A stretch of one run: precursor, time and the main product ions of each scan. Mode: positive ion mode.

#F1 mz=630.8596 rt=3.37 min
MZ	abundance [%]
89.060	100.0
622.345	94.6
133.085	93.3
622.853	85.4
177.111	40.8
619.877	37.8
620.373	30.1
393.214	25.9
481.261	24.2
349.183	22.4
623.357	21.9
305.153	21.2
611.859	16.9
611.370	15.9
419.231	14.2
375.203	13.9
261.128	13.4
437.234	11.6

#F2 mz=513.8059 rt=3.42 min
MZ	abundance [%]
89.059	100.0
133.085	92.8
505.290	62.4
177.112	45.6
513.801	41.7
505.796	39.9
210.118	26.7
166.091	26.2
254.142	25.1
232.128	23.3
221.137	22.6
502.813	19.7
188.105	19.5
144.076	19.0
503.317	16.1
276.154	15.5
243.152	12.1
494.301	9.4

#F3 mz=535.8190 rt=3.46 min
MZ	abundance [%]
89.060	100.0
133.085	99.2
527.303	88.5
535.815	64.6
177.111	55.0
527.810	54.2
524.827	35.4
254.142	27.8
221.138	26.4
210.115	23.3
188.102	22.7
144.077	22.4
276.155	15.5
232.130	15.5
298.168	12.0
525.336	11.9
243.153	11.7
166.085	10.5

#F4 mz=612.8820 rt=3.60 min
MZ	abundance [%]
133.085	100.0
89.060	71.7
611.335	57.1
468.246	48.8
177.111	46.8
593.335	39.1
344.172	33.8
221.140	26.8
166.090	17.1
469.254	16.6
612.880	16.5
232.132	13.5
188.104	12.1
343.164	11.7
102.068	11.1
210.115	11.0
301.152	10.9
199.125	10.5

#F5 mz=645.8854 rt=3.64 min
MZ	abundance [%]
645.885	100.0
89.059	68.9
133.085	54.4
177.111	45.1
637.371	39.9
643.913	33.3
643.406	30.4
634.895	27.2
635.396	22.9
637.873	19.9
635.905	18.0
221.138	16.2
638.374	16.0
144.077	11.7
188.101	9.7
243.148	9.7
131.069	8.6
124.081	7.8

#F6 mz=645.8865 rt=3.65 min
MZ	abundance [%]
645.886	100.0
133.085	82.4
643.908	49.6
643.407	48.4
89.060	48.1
177.112	44.0
637.371	35.2
221.139	30.2
634.895	26.6
637.879	22.6
635.393	14.9
144.078	12.5
155.097	11.8
199.123	11.5
265.165	11.5
644.321	9.4
635.901	9.3
210.115	8.3

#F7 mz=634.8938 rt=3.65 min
MZ	abundance [%]
133.085	100.0
89.059	81.5
177.111	58.4
221.139	48.8
633.338	35.1
199.127	17.1
296.193	16.1
87.047	15.4
295.689	14.0
276.158	13.5
265.166	12.3
232.131	12.1
210.118	11.0
634.890	10.8
254.141	10.3
631.870	10.1
591.359	9.6
178.111	9.4

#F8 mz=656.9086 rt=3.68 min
MZ	abundance [%]
89.060	100.0
133.085	84.1
177.113	77.1
655.355	42.4
232.129	33.4
221.138	21.7
188.106	19.8
131.073	19.1
265.162	19.1
254.142	16.0
230.150	14.7
283.178	12.9
648.895	12.4
166.085	11.7
199.125	11.6
534.245	11.6
144.076	11.0
301.153	10.7

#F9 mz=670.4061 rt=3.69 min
MZ	abundance [%]
133.085	100.0
89.059	91.0
221.137	62.9
177.110	54.6
667.899	42.2
668.406	30.2
155.097	25.3
265.164	24.5
243.154	24.1
117.091	23.1
659.395	19.2
124.079	17.3
175.092	10.9
199.125	10.9
80.056	10.7
667.380	10.5
208.134	10.4
201.110	10.1

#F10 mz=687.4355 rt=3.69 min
MZ	abundance [%]
133.085	100.0
89.059	91.2
687.440	63.1
678.923	47.3
144.077	44.8
177.111	40.1
681.397	25.0
679.422	22.6
221.137	22.2
681.900	17.5
679.928	14.3
188.103	13.4
149.092	12.8
682.403	12.8
178.118	10.6
159.100	10.2
175.100	10.0
129.074	9.2

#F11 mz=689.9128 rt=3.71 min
MZ	abundance [%]
133.084	100.0
689.910	91.3
89.059	69.3
177.111	61.4
687.441	36.6
681.397	31.1
124.080	25.1
221.138	23.5
687.940	22.4
155.100	19.2
80.056	18.7
678.912	18.3
679.423	17.9
681.910	17.2
679.915	16.8
144.079	15.0
265.167	14.8
349.213	12.9

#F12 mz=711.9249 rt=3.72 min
MZ	abundance [%]
711.923	100.0
89.059	60.0
133.084	56.5
709.446	45.0
709.949	31.9
700.937	31.3
703.411	22.2
221.139	21.8
177.112	18.4
265.160	11.5
144.075	10.3
243.152	9.3
701.430	8.6
709.193	7.7
704.919	7.6
102.064	7.5
287.146	7.5
141.104	7.2

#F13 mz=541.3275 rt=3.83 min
MZ	abundance [%]
89.059	100.0
215.128	89.7
133.084	79.1
177.112	77.8
124.080	34.8
221.139	33.6
523.309	28.9
199.126	24.1
243.151	23.9
188.105	20.2
166.089	17.6
210.115	17.6
232.129	16.8
87.042	15.8
80.055	15.0
541.320	14.1
144.076	13.4
155.101	12.9

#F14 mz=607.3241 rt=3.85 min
MZ	abundance [%]
607.330	100.0
301.157	17.3
317.151	13.9
180.102	11.4
303.170	6.1
257.131	5.5
315.131	4.9
302.156	3.6
115.076	3.3
216.130	3.3
89.059	3.2
133.085	3.1
319.170	2.8
318.154	2.6
243.152	2.5
309.128	2.2
303.133	2.1
124.077	2.0

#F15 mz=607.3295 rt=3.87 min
MZ	abundance [%]
607.330	100.0
301.154	7.0
303.171	6.9
317.151	6.3
180.100	5.9
215.124	3.5
181.102	3.1
319.161	2.7
604.379	2.7
89.063	2.3
133.085	2.2
302.158	2.1
468.257	2.1
315.135	2.0
303.124	1.8
216.129	1.8
217.137	1.7
259.146	1.6

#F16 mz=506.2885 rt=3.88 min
MZ	abundance [%]
506.291	100.0
198.128	10.9
224.144	9.7
210.128	8.6
504.344	4.4
256.127	4.2
504.276	3.6
168.106	3.4
99.079	3.2
363.143	2.8
211.130	2.4
225.143	2.3
295.225	2.3
468.260	2.3
144.103	2.2
245.132	2.2
503.279	2.1
88.040	2.0

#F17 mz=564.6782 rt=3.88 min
MZ	abundance [%]
133.085	100.0
177.113	89.7
89.059	56.1
221.137	37.7
199.124	35.4
155.098	31.1
80.055	30.9
87.045	24.9
134.091	24.9
146.093	24.7
131.068	21.0
562.331	19.8
243.152	19.0
265.161	15.3
124.084	14.0
254.144	12.6
178.111	10.9
562.995	10.9

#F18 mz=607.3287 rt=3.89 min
MZ	abundance [%]
607.330	100.0
180.102	25.1
319.164	16.9
301.156	15.2
303.169	12.9
133.085	6.4
320.168	5.4
124.075	4.4
304.170	4.3
126.097	4.2
317.149	4.1
257.126	3.7
305.151	3.6
605.316	3.6
411.358	3.3
295.918	3.2
144.077	2.9
309.107	2.9

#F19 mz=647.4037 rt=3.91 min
MZ	abundance [%]
215.127	100.0
647.404	23.8
216.131	18.5
629.377	17.0
611.362	14.3
133.085	13.2
259.153	13.2
303.183	12.8
89.059	8.9
197.117	8.0
241.140	6.8
217.129	3.8
630.381	3.8
345.172	3.6
201.110	3.4
285.172	3.3
164.068	3.1
463.251	3.0

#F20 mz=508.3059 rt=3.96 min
MZ	abundance [%]
508.306	100.0
214.121	16.5
226.124	10.3
102.067	7.8
180.109	6.5
89.058	6.1
155.105	6.1
506.283	6.1
188.108	5.4
462.303	5.4
287.141	4.8
121.098	4.4
125.095	4.2
506.212	4.2
506.322	4.0
443.248	3.8
126.086	3.7
260.129	3.7

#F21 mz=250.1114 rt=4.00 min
MZ	abundance [%]
250.111	100.0
182.049	75.0
134.044	17.3
194.051	12.0
183.047	10.5
165.020	4.7
91.971	4.3
167.027	4.2
119.085	3.1
149.995	3.1
195.089	3.1
107.080	3.0
183.091	2.8
192.095	2.7
138.051	2.5
195.044	2.5
173.132	2.3
171.078	2.2

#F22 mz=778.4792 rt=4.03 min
MZ	abundance [%]
778.484	100.0
215.127	77.6
216.132	19.5
89.055	18.3
259.150	15.7
177.108	14.1
332.193	14.1
133.083	12.9
323.191	12.4
437.273	10.7
539.148	10.7
133.071	10.5
631.219	10.5
762.483	10.5
775.477	10.5
775.420	10.0
217.137	9.8
663.430	9.8

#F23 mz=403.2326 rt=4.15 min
MZ	abundance [%]
403.232	100.0
367.223	16.9
339.200	15.5
135.120	13.0
119.097	10.0
109.100	9.7
160.101	9.7
267.051	9.7
167.081	9.4
172.100	9.4
194.103	9.4
234.192	9.1
129.053	8.9
195.112	8.9
237.119	8.9
244.164	8.9
349.216	8.9
384.220	8.9

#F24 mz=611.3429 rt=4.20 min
MZ	abundance [%]
293.186	100.0
168.102	68.3
611.347	66.0
150.090	45.4
275.174	31.4
166.088	26.0
294.188	19.9
609.333	12.7
148.076	11.8
590.307	10.0
180.101	8.5
233.164	7.3
291.170	6.5
151.096	5.9
167.089	5.0
126.091	4.7
608.325	3.7
464.213	3.7

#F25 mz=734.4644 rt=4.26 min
MZ	abundance [%]
359.222	100.0
381.204	50.3
341.210	31.6
313.215	23.5
360.223	19.0
295.204	8.8
314.221	7.8
267.177	3.8
147.077	3.5
171.119	3.5
376.253	3.3
377.241	3.2
342.219	2.9
361.232	2.6
397.169	2.4
172.124	2.3
180.100	2.2
207.133	2.2

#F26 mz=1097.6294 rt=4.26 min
MZ	abundance [%]
381.203	100.0
739.415	21.8
382.207	19.5
740.425	8.9
383.209	6.3
359.220	5.8
399.216	5.6
360.225	3.5
755.379	3.0
741.421	2.8
718.454	2.6
341.210	2.3
773.393	2.0
400.210	1.8
267.176	1.5
173.096	1.4
561.308	1.3
560.298	1.3

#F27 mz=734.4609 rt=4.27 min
MZ	abundance [%]
359.221	100.0
381.202	54.9
341.212	24.0
360.223	21.0
313.215	18.3
295.202	7.6
314.214	6.1
267.172	4.3
732.357	4.1
342.217	3.8
731.383	3.1
379.186	3.0
171.120	2.9
382.206	2.9
296.209	2.8
399.214	2.7
217.158	2.4
173.096	2.3

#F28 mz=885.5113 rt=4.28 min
MZ	abundance [%]
885.510	100.0
883.486	30.0
635.345	28.2
343.163	20.2
761.432	19.9
760.438	18.8
468.253	12.8
344.169	10.3
633.332	8.4
510.261	8.2
466.222	7.0
562.305	6.1
221.113	6.0
561.304	6.0
433.189	5.8
459.298	5.6
502.293	5.4
398.138	5.3

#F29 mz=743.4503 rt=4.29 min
MZ	abundance [%]
385.234	100.0
381.205	40.6
382.208	24.9
386.241	18.6
387.242	7.7
345.243	5.8
383.210	4.7
364.258	3.8
724.325	3.3
363.262	3.2
383.183	3.2
385.177	2.6
741.368	2.5
384.214	2.4
346.234	2.3
618.066	2.2
310.186	2.1
455.175	2.1

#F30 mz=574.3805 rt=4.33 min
MZ	abundance [%]
143.106	100.0
574.382	52.0
557.358	38.2
89.059	25.2
133.089	20.6
144.112	16.9
177.111	13.3
572.324	13.3
571.397	12.6
201.162	12.1
572.361	12.1
501.319	11.0
307.848	10.5
358.161	10.3
199.122	9.8
565.286	9.6
119.082	9.4
155.095	9.2

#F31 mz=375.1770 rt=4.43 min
MZ	abundance [%]
375.176	100.0
312.232	9.0
358.237	8.9
195.132	7.9
161.096	6.8
253.193	6.6
297.174	6.6
298.177	6.5
201.052	6.3
159.117	6.1
134.095	6.0
168.102	5.5
177.135	5.5
119.083	5.3
148.077	5.0
109.099	4.8
162.121	4.8
248.963	4.8

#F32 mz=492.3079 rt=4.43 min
MZ	abundance [%]
492.312	100.0
490.298	13.8
210.131	10.2
256.134	6.2
121.098	5.9
433.185	5.1
461.220	5.0
489.257	4.4
434.193	4.2
454.152	4.2
489.293	4.2
182.100	4.0
238.171	4.0
303.016	4.0
320.133	4.0
198.125	3.9
161.100	3.8
242.810	3.8

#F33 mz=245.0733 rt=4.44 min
MZ	abundance [%]
144.045	100.0
245.074	61.2
184.165	18.4
124.084	17.8
212.104	12.8
136.094	10.8
221.104	8.7
116.048	8.2
133.100	8.2
218.211	7.3
102.037	6.7
211.136	5.5

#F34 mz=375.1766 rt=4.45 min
MZ	abundance [%]
375.176	100.0
312.240	20.8
358.236	13.9
297.163	11.5
313.217	11.5
179.146	10.7
109.061	9.9
330.274	9.9
360.231	9.9
163.108	9.6
373.116	9.6
359.200	9.3
138.996	9.1
366.123	8.8
112.072	8.5
143.107	8.5
341.218	8.5
173.093	8.3

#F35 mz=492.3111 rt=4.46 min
MZ	abundance [%]
492.311	100.0
490.281	12.5
198.127	10.7
210.133	7.1
244.130	6.9
270.147	5.1
184.115	4.7
454.176	4.2
472.344	3.8
455.318	3.6
144.077	3.5
144.099	3.5
93.065	3.4
149.023	3.4
437.305	3.4
489.291	3.4
198.970	3.3
257.133	3.3

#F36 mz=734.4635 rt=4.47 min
MZ	abundance [%]
359.222	100.0
341.211	56.7
381.203	40.4
313.216	39.0
360.226	23.3
295.206	17.1
376.250	16.0
314.217	8.1
375.179	7.5
253.195	5.5
342.214	4.9
271.207	4.6
296.211	4.5
377.246	4.1
361.229	4.1
377.133	3.9
185.129	3.8
89.058	3.3

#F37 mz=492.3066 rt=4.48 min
MZ	abundance [%]
492.310	100.0
244.133	20.8
256.132	17.2
257.139	8.6
441.343	7.4
199.128	7.3
210.125	7.2
198.129	6.6
490.299	6.4
446.319	6.2
426.298	4.9
276.074	4.6
442.310	4.4
444.161	4.4
89.057	3.9
166.074	3.9
193.164	3.9
251.068	3.9

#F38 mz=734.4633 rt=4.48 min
MZ	abundance [%]
359.221	100.0
341.211	49.1
360.223	27.8
381.203	27.4
313.215	25.1
376.249	13.9
295.204	13.5
342.213	11.2
314.218	5.1
377.252	4.9
271.203	3.9
361.225	3.6
557.304	3.2
269.191	2.6
296.210	2.3
375.176	2.2
373.198	2.2
267.173	2.0

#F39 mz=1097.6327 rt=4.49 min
MZ	abundance [%]
381.203	100.0
739.418	25.2
382.205	20.6
740.424	13.9
741.416	4.1
383.206	3.5
399.215	3.3
740.367	1.9
755.383	1.2
739.256	1.2
773.402	1.1
377.136	1.0

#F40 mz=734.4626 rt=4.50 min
MZ	abundance [%]
359.221	100.0
341.210	54.8
313.214	38.7
381.203	35.5
360.223	25.5
295.206	19.6
342.215	13.5
314.218	10.1
376.247	7.7
343.223	5.7
271.207	5.4
255.172	4.1
267.175	4.0
297.221	3.8
361.240	3.7
253.193	3.6
377.254	3.5
257.188	3.1

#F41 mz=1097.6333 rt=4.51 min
MZ	abundance [%]
381.204	100.0
739.417	23.9
382.207	22.0
740.432	11.2
383.219	8.5
384.220	4.0
741.428	3.4
399.209	2.7
742.431	2.2
341.217	1.8
739.495	1.6
313.219	1.5
342.211	1.3
361.236	1.3
755.392	1.3
80.868	1.1
382.166	1.1
359.220	1.0

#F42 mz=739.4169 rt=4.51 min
MZ	abundance [%]
381.203	100.0
383.218	65.6
361.237	25.1
382.205	18.9
343.224	16.8
359.220	13.5
384.221	11.6
341.210	9.6
315.230	8.4
360.228	8.4
313.216	7.8
297.221	6.5
362.240	6.3
739.415	6.2
337.216	5.9
342.216	4.1
295.204	4.0
365.210	3.6

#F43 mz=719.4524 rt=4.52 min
MZ	abundance [%]
359.220	100.0
361.236	93.6
341.210	74.4
343.228	72.6
315.231	63.5
313.217	57.1
297.222	52.1
342.217	32.9
360.222	27.3
295.205	23.0
362.239	22.5
344.228	16.6
314.219	16.0
316.236	11.9
298.223	11.0
296.207	9.8
271.203	9.4
269.189	8.8

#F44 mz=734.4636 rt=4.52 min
MZ	abundance [%]
359.221	100.0
341.211	56.5
313.216	37.6
361.238	31.6
343.225	28.5
360.224	27.1
381.204	22.0
315.229	15.9
295.208	13.6
314.218	12.6
297.220	11.3
342.214	9.9
271.203	9.5
255.175	9.3
376.248	7.9
362.238	7.3
344.228	6.8
316.237	4.8

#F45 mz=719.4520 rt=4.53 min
MZ	abundance [%]
361.238	100.0
343.227	78.2
359.222	53.0
297.222	45.2
315.230	42.1
313.216	27.1
341.210	26.3
362.239	22.0
344.229	12.2
295.205	11.4
342.214	11.2
271.206	10.4
298.225	10.4
360.226	10.0
187.147	9.8
314.222	6.6
363.245	6.3
173.131	6.2

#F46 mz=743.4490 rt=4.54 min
MZ	abundance [%]
383.219	100.0
384.222	21.9
381.203	13.0
385.227	4.4
382.207	3.3
361.235	3.2
365.213	2.4
362.237	1.9
315.232	1.9
337.215	1.9
343.225	1.9
297.219	1.5
344.233	1.4
401.236	1.2
316.240	1.2

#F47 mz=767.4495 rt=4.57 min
MZ	abundance [%]
407.218	100.0
383.221	87.5
367.224	40.4
385.233	25.7
408.222	22.6
384.224	12.1
386.240	9.5
387.254	7.3
368.228	6.9
133.083	6.4
405.193	6.2
285.171	5.8
409.221	5.7
408.157	5.3
187.146	5.2
215.141	5.2
173.098	5.1
192.101	4.9

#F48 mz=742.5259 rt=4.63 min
MZ	abundance [%]
363.252	100.0
385.234	49.5
345.242	33.5
383.219	21.5
364.258	18.8
361.235	16.0
327.229	12.6
299.236	12.3
401.224	11.5
386.236	9.7
346.247	9.3
281.227	8.9
343.222	8.6
381.280	8.1
380.274	7.9
384.223	7.1
328.234	6.8
297.216	6.2

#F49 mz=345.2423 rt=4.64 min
MZ	abundance [%]
271.204	100.0
159.115	67.3
345.237	54.8
327.229	45.0
161.132	44.6
269.189	41.6
299.236	39.6
297.217	37.7
199.148	35.7
328.237	31.7
119.087	28.3
300.243	23.9
171.117	23.1
309.225	22.5
121.100	22.3
281.230	20.7
325.213	19.5
135.117	19.1

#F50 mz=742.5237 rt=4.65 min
MZ	abundance [%]
363.251	100.0
383.219	99.0
385.234	75.2
345.241	47.8
361.236	42.3
401.230	42.3
343.227	38.2
364.255	31.9
384.221	23.4
299.235	21.3
362.237	20.0
386.239	15.4
281.227	15.2
315.232	14.5
297.220	14.3
344.230	13.9
402.237	11.6
346.239	8.5

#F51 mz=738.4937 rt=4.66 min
MZ	abundance [%]
361.237	100.0
343.226	78.8
363.253	77.5
383.220	52.6
345.240	36.3
297.220	35.2
362.240	30.9
344.230	29.3
378.261	29.3
315.233	25.4
401.231	20.5
299.236	18.7
269.187	17.5
364.253	13.7
298.225	12.3
325.216	11.5
346.241	10.1
380.276	10.0

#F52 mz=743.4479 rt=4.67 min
MZ	abundance [%]
383.218	100.0
385.236	45.0
363.251	26.8
401.230	22.9
384.226	22.1
743.449	13.1
345.244	11.7
343.228	11.2
361.234	11.0
386.240	9.4
299.233	7.7
364.254	7.3
297.221	6.3
362.236	5.4
402.234	4.9
344.227	4.2
269.188	4.1
317.243	4.0

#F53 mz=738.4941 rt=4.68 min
MZ	abundance [%]
361.237	100.0
343.225	59.6
363.251	47.1
383.220	44.4
378.264	33.5
297.220	31.9
315.232	18.8
269.188	18.7
344.228	16.4
345.243	15.6
298.226	14.0
401.230	13.2
362.242	13.1
325.212	11.6
326.218	9.4
364.254	9.0
379.269	8.6
270.194	7.6

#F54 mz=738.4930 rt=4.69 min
MZ	abundance [%]
361.238	100.0
378.268	62.0
343.225	60.4
383.216	46.4
363.250	35.5
269.190	26.9
344.229	24.2
297.218	23.7
345.245	21.8
315.226	19.1
362.242	17.5
299.237	16.4
325.212	11.5
327.229	9.7
195.116	8.9
722.460	7.0
245.148	6.7
298.221	6.7

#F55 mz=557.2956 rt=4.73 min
MZ	abundance [%]
131.070	100.0
536.328	57.7
555.376	55.8
117.088	53.9
297.149	42.3
555.254	40.4
537.848	39.4
101.098	35.6
164.083	35.6
166.047	35.6
135.117	34.6
240.169	33.6
426.203	33.6
233.176	32.7
277.179	32.7
174.130	31.7
217.195	31.7
448.000	31.7

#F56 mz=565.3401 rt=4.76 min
MZ	abundance [%]
565.335	100.0
563.372	73.8
291.170	61.3
271.138	28.4
247.173	19.0
273.156	17.9
440.248	16.1
122.093	15.9
255.152	15.9
563.299	15.2
292.175	12.8
194.074	12.5
218.057	11.9
293.190	11.4
307.179	11.4
151.093	10.7
175.168	10.7
518.316	10.7

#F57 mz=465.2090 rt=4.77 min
MZ	abundance [%]
465.212	100.0
405.190	14.2
407.208	11.7
174.110	10.9
121.065	10.5
463.277	10.5
109.099	10.3
185.129	9.9
203.141	9.7
145.095	9.5
205.150	9.5
435.730	9.1
285.152	8.9
231.122	8.0
463.149	8.0
87.044	7.6
221.180	7.6
421.231	7.6

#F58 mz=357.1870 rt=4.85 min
MZ	abundance [%]
357.189	100.0
355.235	11.4
324.215	4.6
93.068	4.5
355.334	4.4
339.255	4.1
240.185	3.9
338.232	3.9
97.072	3.7
224.119	3.5
299.175	3.5
322.213	3.5
328.866	3.3
355.197	3.3
313.161	3.2
179.035	3.1
254.109	3.1
212.115	3.0

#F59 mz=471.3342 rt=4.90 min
MZ	abundance [%]
171.137	100.0
453.306	15.5
172.141	9.9
469.203	5.6
454.310	4.2
471.333	3.1
89.059	3.0
133.087	2.5
147.115	1.7
177.111	1.5
469.292	1.2
468.231	1.0

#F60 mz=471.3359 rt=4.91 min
MZ	abundance [%]
171.137	100.0
453.306	14.6
172.141	7.9
454.311	4.6
133.085	3.4
89.059	3.4
471.340	3.0
469.208	2.3
303.213	1.8
177.112	1.7
173.145	1.5

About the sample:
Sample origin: Homo sapiens
Acquired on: maXis impact HD
Preparation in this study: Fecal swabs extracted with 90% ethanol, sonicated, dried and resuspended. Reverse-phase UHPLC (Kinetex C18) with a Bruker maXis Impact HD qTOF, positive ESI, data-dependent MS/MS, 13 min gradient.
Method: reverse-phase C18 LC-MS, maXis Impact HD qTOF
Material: stool (fecal swab)
Extract: 90% ethanol-water
Title: American Gut Phase 1 - Metabolomics
